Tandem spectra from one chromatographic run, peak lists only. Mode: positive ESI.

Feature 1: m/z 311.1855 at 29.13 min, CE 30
质荷比 | 相对强度
55.709 | 9492
70.915 | 9111
79.512 | 9966
103.757 | 9775
107.170 | 10000
108.456 | 8926
128.332 | 9053
261.499 | 9688

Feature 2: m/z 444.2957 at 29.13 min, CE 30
质荷比 | 相对强度
50.762 | 10000
52.295 | 8340
54.747 | 8452
74.096 | 9922
100.202 | 8760
124.106 | 8994
196.736 | 9224
206.593 | 8882

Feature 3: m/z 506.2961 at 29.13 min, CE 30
质荷比 | 相对强度
88.112 | 10000
97.065 | 4893
99.044 | 4629
123.081 | 5571
128.941 | 3728
163.119 | 3640

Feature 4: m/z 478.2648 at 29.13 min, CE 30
质荷比 | 相对强度
59.060 | 9639
97.064 | 10000
99.045 | 8306
123.080 | 8730
148.189 | 8052
245.030 | 9106
355.236 | 8613

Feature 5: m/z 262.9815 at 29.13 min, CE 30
质荷比 | 相对强度
87.427 | 1808
104.992 | 10000
132.138 | 1927
199.551 | 1887

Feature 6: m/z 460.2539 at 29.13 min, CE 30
质荷比 | 相对强度
62.041 | 7896
74.096 | 7959
88.112 | 10000
102.128 | 6821
119.085 | 9219
328.833 | 6909
355.683 | 6782

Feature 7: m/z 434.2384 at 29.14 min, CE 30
质荷比 | 相对强度
74.096 | 7964
88.112 | 10000
97.065 | 3899
402.193 | 2800
406.726 | 2954

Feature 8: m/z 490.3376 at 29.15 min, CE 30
质荷比 | 相对强度
59.060 | 5049
59.356 | 5005
64.388 | 4675
88.112 | 10000
104.340 | 4275
115.308 | 4189
123.082 | 5405

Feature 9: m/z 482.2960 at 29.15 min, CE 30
质荷比 | 相对强度
79.401 | 7905
147.389 | 8145
216.586 | 9194
275.490 | 8276
402.080 | 10000

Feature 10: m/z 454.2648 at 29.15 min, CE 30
质荷比 | 相对强度
53.328 | 8730
62.699 | 8594
115.952 | 8662
116.813 | 7739
206.385 | 8110
256.879 | 10000
395.080 | 8516

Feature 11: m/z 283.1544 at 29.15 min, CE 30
质荷比 | 相对强度
63.297 | 4431
66.774 | 3894
81.594 | 4180
104.992 | 10000
123.081 | 6665
209.078 | 4385

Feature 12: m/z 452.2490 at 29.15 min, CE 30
质荷比 | 相对强度
53.126 | 7354
64.075 | 7808
64.621 | 7949
83.501 | 8140
97.065 | 10000
97.358 | 7329

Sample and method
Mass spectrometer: Thermo Orbitrap ID-X Tribrid
Study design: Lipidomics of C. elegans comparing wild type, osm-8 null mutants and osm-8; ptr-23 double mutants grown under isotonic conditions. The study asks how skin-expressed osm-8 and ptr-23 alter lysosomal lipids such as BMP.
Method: positive mode lipidomics, C18
Run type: pooled QC
Run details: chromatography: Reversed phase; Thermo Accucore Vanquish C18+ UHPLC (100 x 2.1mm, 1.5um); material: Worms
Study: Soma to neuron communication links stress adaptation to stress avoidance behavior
